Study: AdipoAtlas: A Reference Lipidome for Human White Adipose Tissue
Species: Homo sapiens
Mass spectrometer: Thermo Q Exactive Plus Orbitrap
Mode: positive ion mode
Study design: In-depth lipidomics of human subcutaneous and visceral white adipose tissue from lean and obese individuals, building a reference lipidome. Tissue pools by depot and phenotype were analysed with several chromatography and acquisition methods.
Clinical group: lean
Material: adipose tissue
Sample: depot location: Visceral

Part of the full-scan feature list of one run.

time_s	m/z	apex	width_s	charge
120	167.129	1.0e6	3	-
120	161.082	7.4e5	4	-
120	165.077	6.5e5	4	-
120	301.302	6.3e5	4	-
120	839.584	3.4e5	26	-
120	470.296	3.0e5	7	-
120	153.077	2.9e5	4	-
120	300.278	1.8e6	7	1
120	185.117	3.5e5	3	-
120	313.672	2.8e5	15	-
121	163.098	2.7e6	4	1
121	478.850	1.0e6	12	2
121	176.093	8.4e5	6	-
121	206.140	7.3e5	3	-
121	512.343	6.1e5	12	-
121	181.108	5.5e5	5	-
121	515.362	5.2e5	5	-
121	548.408	5.2e5	10	-
121	217.120	5.1e5	5	-
121	164.118	3.7e5	15	-
121	229.120	3.5e5	10	-
121	245.151	3.3e5	12	-
121	314.269	3.1e5	5	-
121	181.145	2.9e5	10	-
121	155.118	2.8e5	7	-
121	208.156	2.7e5	4	-
121	166.109	2.6e5	6	-
121	316.321	2.4e5	7	-
121	189.114	2.4e5	5	-
121	154.117	2.4e5	12	-
121	302.305	8.0e5	8	-
121	211.206	7.9e5	4	-
121	506.391	5.5e5	8	-
121	535.902	4.9e5	6	-
121	313.141	3.9e5	5	-
121	229.091	2.8e5	11	-
121	539.268	2.6e5	17	-
121	184.108	2.5e5	8	-
122	203.184	2.4e6	5	-
122	322.272	2.0e6	10	1
122	252.269	1.7e6	8	1
122	326.306	1.1e6	10	1
122	265.253	8.6e5	11	-
122	392.301	7.2e5	8	-
122	283.276	5.8e5	9	-
122	839.083	5.1e5	19	-
122	421.225	4.8e5	8	-
122	280.264	4.5e5	9	-
122	170.129	4.4e5	38	-
122	247.242	4.3e5	5	-
122	311.194	3.8e5	11	-
122	319.163	3.3e5	10	-
122	204.994	3.1e5	16	-
122	471.395	3.0e5	10	-
122	158.973	2.7e6	41	-
122	211.206	8.0e5	4	-
122	161.968	6.8e5	108	-
122	462.291	5.1e5	11	-
122	403.238	4.7e5	8	-
122	184.062	3.8e5	14	-
122	639.542	2.7e5	9	-
123	825.067	1.0e6	21	1
123	284.259	1.0e6	10	1
123	416.231	8.9e5	10	-
123	171.102	7.1e5	4	-
123	471.340	6.7e5	4	-
123	264.268	6.2e5	6	-
123	252.138	4.5e5	11	-
123	398.258	4.2e5	8	-
123	812.054	3.8e5	7	-
123	417.228	3.2e5	10	-
123	576.323	3.2e5	14	-
123	561.364	2.9e5	5	-
123	548.910	2.9e5	12	-
123	300.301	1.9e6	10	1
123	524.361	1.7e6	12	2
123	264.232	1.6e6	9	1
123	788.536	1.5e6	26	-
123	606.360	1.1e6	17	-
123	300.312	6.8e5	4	-
123	535.401	6.5e5	7	-
123	550.418	5.4e5	9	-
123	281.185	4.4e5	8	-
123	418.226	3.1e5	11	-
123	514.377	2.9e5	6	-
123	343.296	2.3e5	11	-
124	301.286	2.0e6	7	-
124	507.369	6.7e5	9	-
124	238.253	3.6e5	4	-
124	887.615	3.5e5	3	-
124	886.610	3.4e5	5	-
124	346.707	3.0e5	10	-
124	281.437	3.0e5	5	-
124	790.041	2.8e5	13	-
124	382.280	2.4e5	12	-
124	587.328	2.3e5	12	-
124	609.309	2.9e6	15	-
124	838.581	7.1e5	6	-
124	374.579	6.0e5	5	3
124	825.569	5.0e5	15	-
124	301.303	4.8e5	8	-
124	646.525	4.5e5	6	1
124	817.069	3.6e5	7	-
124	203.070	2.4e5	6	-
125	282.273	6.8e5	5	-
125	286.282	5.3e5	5	-
125	645.411	2.7e5	23	-
125	197.103	2.4e5	6	-
125	507.871	3.8e5	13	-
125	300.235	2.8e5	6	-
125	632.385	2.7e5	11	-
125	203.177	2.5e5	6	-
126	364.269	2.0e6	7	1
126	158.154	1.6e6	173	-
126	610.313	8.3e5	12	-
126	355.220	7.5e5	21	-
126	544.365	3.9e5	29	-
126	525.365	3.2e5	12	-
126	308.256	3.2e5	7	-
126	571.393	2.9e5	13	-
126	230.102	2.5e5	8	-
126	160.970	2.4e5	19	-
126	192.125	1.3e6	7	-
126	206.140	9.2e5	5	-
126	194.140	8.4e5	3	-
126	177.114	8.3e5	7	-
126	204.125	7.1e5	8	-
126	167.093	5.9e5	9	-
126	369.225	5.9e5	5	-
126	169.145	5.2e5	3	-
126	175.098	4.9e5	6	-
126	208.156	4.4e5	4	-
126	183.088	4.1e5	3	-
126	205.120	3.2e5	8	-
126	193.145	2.5e5	4	-
126	216.125	2.5e5	11	-
126	194.104	2.3e5	15	-
126	260.162	2.3e5	6	-
126	166.098	2.3e5	4	-
127	810.550	1.5e6	29	2
127	249.226	1.5e6	15	-
127	413.349	9.7e5	11	1
127	526.292	6.9e5	11	-
127	272.259	6.1e5	11	-
127	347.243	5.5e5	8	-
127	217.120	5.4e5	7	-
127	227.201	5.2e5	9	-
127	188.093	3.7e5	8	-
127	208.119	3.2e5	7	-
127	254.248	2.8e5	11	-
127	852.596	2.6e5	14	2
127	625.283	6.4e5	13	1
127	286.283	4.8e5	5	-
127	557.879	4.7e5	6	-
127	874.104	2.6e5	16	-
127	535.316	2.6e5	39	-
128	301.286	1.0e6	6	-
128	181.145	4.0e5	9	-
128	205.994	3.4e5	16	-
128	191.129	3.0e5	8	-
128	171.102	1.3e6	5	-
128	242.175	2.8e5	12	-
128	264.269	2.7e5	4	-
128	302.680	2.6e5	8	-
128	214.095	2.4e5	7	-
129	550.388	6.0e5	7	2
129	503.306	3.2e5	7	-
129	873.602	2.7e5	18	-
129	541.263	1.1e6	8	1
129	273.117	9.7e5	13	-
129	824.565	8.8e5	35	-
129	211.109	6.2e5	7	-
129	301.287	5.4e5	4	-
129	169.086	3.9e5	18	-
129	606.414	3.7e5	17	-
129	523.341	3.5e5	9	-
129	851.589	3.0e5	29	-
129	548.364	2.8e5	10	-
129	211.094	2.8e5	13	-
129	192.106	2.6e5	12	-
130	534.312	7.3e5	47	-
130	300.281	9.6e5	5	-
130	592.398	7.3e5	10	2
130	371.233	4.4e5	7	-
130	202.109	4.0e5	13	-
131	525.289	2.8e6	10	-
131	272.186	2.0e6	13	1
131	543.362	1.7e6	40	2
131	692.406	7.3e5	18	-
131	227.128	4.8e5	7	-
131	299.162	2.5e5	6	-
131	167.093	5.1e5	5	-
131	271.130	2.5e5	8	-
131	362.759	2.4e5	6	2
132	557.378	6.3e5	23	-
132	211.039	2.7e5	15	-
132	199.097	2.8e5	9	-
132	170.027	2.4e5	126	-
132	875.111	2.3e5	12	-
134	419.775	8.0e5	6	2
134	693.410	2.8e5	20	-
134	246.243	2.4e6	7	1
134	280.186	5.7e5	6	3
134	227.125	3.5e5	8	-
134	534.858	2.4e5	15	-
135	571.931	5.9e5	11	-
135	537.375	2.5e5	15	-
135	214.095	3.2e5	8	-
135	214.085	3.0e5	8	-
136	593.406	4.1e5	22	2
136	536.372	1.2e6	13	2
136	571.430	8.3e5	12	1
136	167.093	3.8e5	5	-
136	570.422	3.8e5	11	2
137	500.361	1.4e6	13	2
137	578.884	9.7e5	15	-
137	534.356	5.6e5	10	-
137	305.267	2.5e5	11	-
137	163.969	2.3e5	8	-
139	168.113	4.0e5	21	-
139	493.354	3.6e5	11	-
139	236.139	3.7e5	7	-
140	546.375	1.3e6	8	2
140	578.383	1.3e6	16	-
140	304.264	1.1e6	11	-
140	312.202	6.3e5	5	1
140	506.317	3.7e5	10	-
140	353.232	3.6e5	6	-
141	214.084	3.9e5	23	-
141	557.414	6.3e5	11	2
141	490.374	2.7e5	7	-
142	455.260	4.5e5	11	-
142	372.451	3.3e5	5	-
142	514.323	2.6e5	6	-
144	218.212	3.0e6	6	1
144	335.685	9.5e5	12	-
144	628.427	4.8e5	11	-
144	235.129	2.8e6	13	1
144	317.143	2.4e6	15	1
144	167.093	4.8e5	5	-
144	469.314	2.8e5	6	-
144	202.107	2.6e5	9	-
145	464.358	1.0e6	6	-
145	566.378	5.5e5	30	-
145	327.172	4.9e5	10	2
145	316.181	7.8e5	7	2
145	536.390	2.5e5	12	2
146	336.186	3.5e5	12	-
146	656.465	2.3e5	20	1
146	653.336	2.5e6	11	1
146	560.328	1.1e6	7	1
146	579.892	7.2e5	16	-
146	860.594	5.8e5	25	-
146	669.310	5.0e5	11	-
146	335.154	4.7e5	11	-
146	615.921	4.5e5	24	-
146	620.349	2.8e5	13	-
146	465.362	2.7e5	6	-
146	547.333	2.4e5	6	-
147	614.411	5.2e5	8	2
147	293.143	4.3e5	5	-
147	529.382	3.7e5	5	2
147	407.316	3.0e5	5	-
147	347.160	2.4e5	4	-
147	561.388	2.4e5	9	-
148	278.186	2.3e6	5	2
148	585.289	1.2e6	4	1
148	572.401	3.6e5	5	2
148	592.390	3.2e5	5	1
148	874.609	3.1e5	15	-
148	565.375	2.9e6	32	2
148	436.327	2.1e6	6	1
148	183.102	2.0e6	5	1
148	522.375	1.8e6	5	2
148	593.442	1.5e6	5	2
148	832.563	1.4e6	17	2
148	558.385	1.3e6	4	2
148	579.391	1.1e6	29	-
148	578.339	9.0e5	27	1
148	441.282	7.3e5	6	-
148	615.419	6.1e5	24	-
148	556.369	5.4e5	7	-
148	861.096	5.2e5	8	-
148	555.364	4.9e5	5	-
148	882.607	4.5e5	21	-
148	736.433	4.4e5	13	1
148	301.118	4.3e5	9	-
148	393.246	3.6e5	5	2
148	435.257	3.5e5	5	2
148	667.424	3.1e5	15	2
148	628.929	2.8e5	15	-
148	676.412	2.6e5	10	-
148	861.598	2.4e5	23	-
149	377.233	1.7e6	11	2
149	150.113	1.2e6	9	1
149	846.578	8.6e5	20	2
149	167.093	4.6e5	5	-
149	592.435	4.1e5	5	2
149	175.098	3.1e5	4	-
149	561.054	2.9e5	7	-
149	579.427	6.5e5	7	2
149	296.165	4.8e5	14	-
149	214.095	2.9e5	16	-
149	155.107	2.5e5	7	-
150	600.396	1.2e6	8	2
150	214.085	4.2e5	3	-
150	333.145	3.3e5	11	-
150	594.751	2.4e5	17	-
150	315.816	5.0e5	6	-
150	368.720	3.7e5	8	-
150	556.871	2.7e5	7	-
151	568.388	8.4e5	9	2
151	394.267	4.9e5	5	2
151	394.518	4.7e5	5	-
151	525.354	4.2e5	5	3
151	316.017	2.7e5	4	-
152	515.367	3.1e5	7	-
152	315.615	4.1e5	5	-
152	155.101	3.5e5	12	-
153	382.285	8.5e5	6	1
153	164.118	5.9e5	6	-
153	244.227	5.0e5	7	-
154	720.460	2.3e5	22	-
155	214.084	3.6e5	14	-
155	214.095	2.5e5	8	-
156	194.140	8.1e5	2	-
156	314.233	6.1e5	4	1
156	203.104	2.7e5	4	-
156	220.120	2.4e5	15	-
156	529.363	2.4e5	7	-
156	258.146	2.3e5	4	-
156	413.251	2.5e6	4	1
157	227.201	5.7e5	6	-
157	391.269	4.1e5	4	-
157	242.175	2.8e5	5	-
157	601.905	8.8e5	20	2
157	171.027	5.2e5	5	-
157	214.095	3.4e5	10	-
157	589.866	2.7e5	7	-
157	550.344	2.6e5	5	-
158	259.180	3.7e5	8	-
158	594.415	3.6e5	6	-
158	380.264	3.5e5	4	-
158	431.630	3.0e5	7	-
158	588.892	2.8e5	18	-
158	856.081	2.4e5	10	-
158	319.163	1.9e6	5	1
158	323.472	9.3e5	9	-
158	398.342	7.0e5	5	1
158	188.092	4.4e5	4	-
158	585.073	3.7e5	11	-
159	601.404	1.3e6	23	-
159	615.455	1.1e6	5	2
159	323.723	8.3e5	8	-
159	868.592	6.9e5	19	2
159	637.432	6.7e5	10	2
159	258.979	5.1e5	5	-
159	890.605	5.0e5	9	2
159	883.109	4.5e5	7	2
159	650.440	4.5e5	16	2
159	499.286	3.7e5	6	-
159	689.438	3.3e5	6	2
159	422.249	3.1e5	10	-
159	551.395	3.0e5	4	2
159	636.425	2.9e5	4	2
159	465.313	2.7e5	4	-
159	609.092	2.5e5	7	3
159	357.698	3.0e6	7	2
159	623.417	1.8e6	12	2
159	855.078	1.0e6	18	-
159	622.365	9.9e5	11	1
159	544.388	9.5e5	6	2
159	315.687	8.0e5	6	-
159	307.174	6.5e5	5	-
159	876.589	6.1e5	11	-
159	313.711	6.0e5	6	2
159	575.729	4.8e5	16	-
159	208.097	4.4e5	5	-
159	811.553	4.4e5	7	-
159	605.358	3.6e5	7	-
159	573.372	2.8e5	11	-
159	904.620	2.7e5	12	2
159	372.451	2.5e5	4	-
159	614.448	2.3e5	5	2
160	315.157	5.4e5	6	-
160	349.686	2.6e5	7	-
160	338.194	1.2e6	6	-
160	580.399	4.5e5	5	2
160	296.183	4.4e5	6	2
160	600.083	4.4e5	7	-
160	394.518	4.0e5	6	-
160	152.071	3.8e5	5	-
160	576.398	2.5e5	10	-
161	313.210	2.1e6	6	1
161	304.696	1.7e6	6	2
161	604.354	1.1e6	8	-
161	588.391	1.0e6	18	-
161	356.724	5.7e5	6	-
161	316.189	4.6e5	4	-
161	578.383	3.0e5	8	2
